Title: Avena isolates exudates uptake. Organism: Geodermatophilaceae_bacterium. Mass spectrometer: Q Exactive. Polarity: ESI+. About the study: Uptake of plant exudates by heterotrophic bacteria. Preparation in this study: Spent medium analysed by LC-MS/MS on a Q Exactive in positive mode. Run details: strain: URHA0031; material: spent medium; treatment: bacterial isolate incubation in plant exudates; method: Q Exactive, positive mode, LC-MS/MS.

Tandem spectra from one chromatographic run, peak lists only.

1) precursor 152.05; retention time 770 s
(54.0519, 5)|(58.0662, 33)|(59.0739, 55)|(71.9099, 5)|(152.0471, 100)

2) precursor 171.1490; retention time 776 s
(72.0453, 53)|(83.0865, 7)|(86.8667, 3)|(89.0717, 100)|(171.1494, 68)

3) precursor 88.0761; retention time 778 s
(63.8845, 1)|(70.0661, 34)|(72.0454, 4)|(72.0817, 15)|(88.0765, 100)

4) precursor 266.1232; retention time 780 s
(86.0607, 19)|(87.0448, 11)|(97.0291, 4)|(98.0608, 24)|(104.0712, 10)|(116.0708, 15)|(128.0712, 3)|(182.0814, 9)|(212.8338, 2)|(230.1020, 17)|(248.1133, 100)|(249.1170, 3)|(266.1236, 18)

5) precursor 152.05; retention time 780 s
(58.0662, 33)|(59.0739, 47)|(89.0606, 4)|(152.0474, 100)

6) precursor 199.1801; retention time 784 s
(56.9737, 2)|(69.0707, 14)|(74.0973, 100)|(95.0614, 3)|(100.0766, 24)|(111.1172, 7)|(115.0238, 3)|(148.0692, 3)|(199.1810, 17)

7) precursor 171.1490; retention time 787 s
(72.0453, 52)|(83.0862, 6)|(89.0717, 100)|(171.1496, 54)

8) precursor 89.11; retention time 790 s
(70.0660, 35)|(71.0694, 4)|(72.0454, 20)|(72.0817, 100)

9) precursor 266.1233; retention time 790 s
(52.9680, 4)|(86.0611, 19)|(86.1186, 5)|(87.0448, 10)|(98.0605, 11)|(104.0713, 11)|(104.1077, 8)|(116.0713, 7)|(182.0811, 8)|(230.1023, 9)|(241.9891, 10)|(248.1133, 100)|(266.1243, 25)

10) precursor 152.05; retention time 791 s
(50.2854, 4)|(50.5247, 3)|(53.1972, 3)|(58.0662, 39)|(59.0739, 41)|(69.6192, 4)|(124.5987, 4)|(152.0475, 100)

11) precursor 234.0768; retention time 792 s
(52.3606, 5)|(55.4831, 5)|(112.0738, 34)|(144.9932, 100)|(187.3739, 7)|(234.0779, 47)

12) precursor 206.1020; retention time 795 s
(55.0636, 1)|(57.0710, 1)|(60.0454, 9)|(78.9271, 1)|(80.0502, 6)|(83.0699, 1)|(84.0456, 2)|(85.0294, 1)|(94.1199, 1)|(110.0604, 11)|(114.0555, 4)|(116.0533, 6)|(121.0601, 1)|(122.0606, 13)|(124.0760, 1)|(130.0498, 1)|(132.0659, 2)|(134.0604, 2)|(140.0709, 7)|(142.0867, 1)|(145.1404, 1)|(149.0233, 7)|(152.0712, 8)|(170.0817, 22)|(171.0849, 1)|(188.0921, 23)|(206.1027, 100)

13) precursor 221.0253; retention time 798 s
(62.9827, 14)|(87.9778, 37)|(105.0042, 16)|(117.9882, 69)|(118.9906, 3)|(160.9938, 100)|(221.0258, 3)

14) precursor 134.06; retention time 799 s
(59.9838, 2)|(61.0407, 89)|(71.0500, 2)|(74.0246, 100)|(117.0301, 15)

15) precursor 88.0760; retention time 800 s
(70.0661, 33)|(71.0694, 1)|(72.0454, 6)|(72.0817, 15)|(88.0765, 100)

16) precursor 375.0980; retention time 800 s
(64.9375, 5)|(69.9942, 4)|(83.0224, 100)|(87.0424, 5)|(139.0117, 24)|(199.0444, 70)|(302.2940, 7)|(314.7707, 6)|(355.7365, 6)

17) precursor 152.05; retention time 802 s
(58.0662, 44)|(59.0741, 45)|(72.7529, 4)|(73.8412, 4)|(74.8350, 4)|(82.8498, 4)|(128.1934, 4)|(152.0476, 100)

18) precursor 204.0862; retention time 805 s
(56.0505, 4)|(57.0345, 1)|(57.0708, 1)|(61.0127, 1)|(70.0660, 41)|(84.0456, 1)|(86.0606, 1)|(102.0557, 16)|(103.0395, 18)|(114.0555, 59)|(115.0590, 2)|(130.0503, 5)|(149.0236, 6)|(158.0815, 68)|(204.0872, 100)

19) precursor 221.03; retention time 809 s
(53.9167, 2)|(62.9828, 9)|(87.9778, 39)|(105.0043, 22)|(107.9692, 2)|(110.0691, 2)|(117.9881, 58)|(142.9834, 4)|(160.9938, 100)|(221.0269, 3)

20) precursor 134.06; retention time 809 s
(57.0348, 1)|(61.0407, 90)|(66.9587, 1)|(74.0246, 100)|(75.0278, 1)|(75.0445, 1)|(98.0606, 1)|(99.0196, 5)|(117.0303, 15)

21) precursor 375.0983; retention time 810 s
(69.0019, 5)|(83.0225, 100)|(139.0120, 26)|(199.0445, 46)|(271.0417, 5)|(339.7723, 6)

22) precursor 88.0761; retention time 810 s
(70.0661, 30)|(71.0692, 1)|(72.0452, 5)|(72.0817, 13)|(88.0765, 100)

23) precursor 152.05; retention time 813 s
(58.0662, 46)|(59.0741, 39)|(95.9017, 4)|(152.0476, 100)

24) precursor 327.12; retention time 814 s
(64.9941, 5)|(70.0025, 5)|(86.8890, 6)|(98.9850, 100)|(174.9928, 25)|(263.8540, 7)|(327.1163, 34)

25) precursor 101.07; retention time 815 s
(55.0552, 14)|(56.0506, 4)|(58.0662, 2)|(59.0615, 100)|(60.0454, 3)|(61.0407, 7)|(74.0605, 2)|(74.0975, 3)|(81.9473, 2)|(83.0863, 18)|(84.0452, 8)|(101.0720, 4)

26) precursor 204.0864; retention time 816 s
(56.0504, 4)|(57.0708, 2)|(70.0661, 36)|(85.0292, 2)|(102.0556, 14)|(103.0396, 19)|(114.0555, 60)|(130.0497, 5)|(139.8901, 1)|(149.0237, 14)|(158.0817, 69)|(158.1181, 2)|(159.0852, 2)|(204.0872, 100)

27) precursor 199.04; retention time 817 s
(69.0709, 2)|(74.0973, 13)|(83.0224, 100)|(96.0062, 4)|(100.0763, 3)|(111.1177, 2)|(139.0118, 16)

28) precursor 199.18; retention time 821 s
(61.0583, 2)|(69.0710, 4)|(74.0973, 58)|(74.9098, 1)|(83.0225, 100)|(93.1079, 2)|(96.0061, 2)|(100.0764, 15)|(111.1177, 4)|(114.9838, 2)|(139.0115, 13)|(175.9861, 2)|(199.1811, 8)

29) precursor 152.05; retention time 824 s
(50.9041, 3)|(58.0662, 30)|(59.0740, 44)|(104.1302, 4)|(115.8441, 4)|(152.0478, 100)

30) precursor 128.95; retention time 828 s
(53.9191, 4)|(62.9827, 21)|(84.0452, 100)|(111.0632, 5)

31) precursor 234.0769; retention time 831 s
(70.0025, 6)|(86.0042, 6)|(96.9118, 6)|(112.0741, 30)|(118.1591, 7)|(144.9932, 100)|(211.7795, 7)|(234.0770, 36)

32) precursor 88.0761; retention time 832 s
(68.0504, 1)|(70.0661, 33)|(72.0454, 7)|(72.0817, 16)|(88.0765, 100)

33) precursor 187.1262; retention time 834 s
(59.9913, 4)|(83.0866, 22)|(88.0224, 100)|(104.9931, 3)|(187.1269, 39)

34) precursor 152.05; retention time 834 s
(53.9341, 4)|(58.0662, 43)|(59.0740, 45)|(152.0477, 100)

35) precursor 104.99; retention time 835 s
(58.0662, 65)|(60.0817, 100)|(70.0660, 54)|(88.0764, 64)

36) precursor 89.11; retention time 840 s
(70.0660, 38)|(71.0693, 2)|(72.0453, 23)|(72.0817, 100)

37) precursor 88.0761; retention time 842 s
(68.0503, 1)|(70.0661, 31)|(72.0454, 6)|(72.0817, 18)|(88.0765, 100)

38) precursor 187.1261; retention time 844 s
(83.0865, 14)|(88.0223, 100)|(104.9929, 5)|(187.1271, 25)

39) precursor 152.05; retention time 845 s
(58.0661, 36)|(59.0738, 47)|(79.8827, 4)|(82.9215, 4)|(152.0477, 100)

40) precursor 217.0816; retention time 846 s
(56.0504, 6)|(58.0662, 12)|(70.0661, 6)|(102.0556, 100)|(143.0817, 27)|(154.1507, 4)|(155.0705, 9)|(171.0765, 7)|(189.0874, 62)|(217.0827, 8)

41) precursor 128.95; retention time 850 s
(62.9828, 4)|(84.0452, 100)|(97.9322, 2)

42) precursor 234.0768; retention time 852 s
(104.9929, 8)|(112.0738, 41)|(112.1103, 5)|(144.9935, 100)|(175.8323, 5)|(207.7862, 5)|(227.8360, 6)|(234.0769, 56)

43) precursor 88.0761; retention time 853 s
(70.0661, 32)|(72.0453, 5)|(72.0817, 17)|(88.0765, 100)

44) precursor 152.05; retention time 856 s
(58.0661, 36)|(59.0740, 43)|(70.0270, 3)|(90.8742, 4)|(118.0067, 4)|(124.0400, 4)|(152.0475, 100)

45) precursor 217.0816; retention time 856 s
(56.0506, 9)|(58.0663, 13)|(70.0660, 6)|(75.0580, 1)|(90.0558, 2)|(102.0556, 100)|(103.0590, 3)|(111.0446, 2)|(116.0709, 1)|(118.8413, 1)|(143.0818, 23)|(145.0974, 3)|(171.0770, 6)|(173.0817, 2)|(189.0873, 63)|(190.0913, 2)|(217.0822, 11)

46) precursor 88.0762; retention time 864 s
(68.0504, 1)|(70.0660, 37)|(72.0455, 5)|(72.0817, 15)|(88.0765, 100)

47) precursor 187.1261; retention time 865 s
(83.0865, 19)|(88.0223, 100)|(111.0294, 4)|(187.1274, 29)

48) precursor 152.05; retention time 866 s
(56.5848, 3)|(58.0661, 35)|(59.0738, 35)|(70.3724, 3)|(99.4965, 4)|(152.0476, 100)

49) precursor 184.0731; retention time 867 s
(60.0817, 16)|(77.0392, 4)|(86.0972, 73)|(125.0002, 30)|(184.0737, 100)

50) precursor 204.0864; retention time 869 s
(56.0504, 3)|(57.0710, 3)|(65.8929, 2)|(70.0661, 39)|(72.0452, 3)|(89.8817, 2)|(102.0557, 11)|(103.0397, 22)|(114.0555, 64)|(130.0503, 5)|(149.0233, 22)|(158.0817, 83)|(159.0845, 2)|(192.0139, 3)|(204.0870, 100)

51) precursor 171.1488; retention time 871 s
(72.0453, 66)|(77.9173, 3)|(83.0862, 7)|(89.0717, 100)|(171.1497, 78)
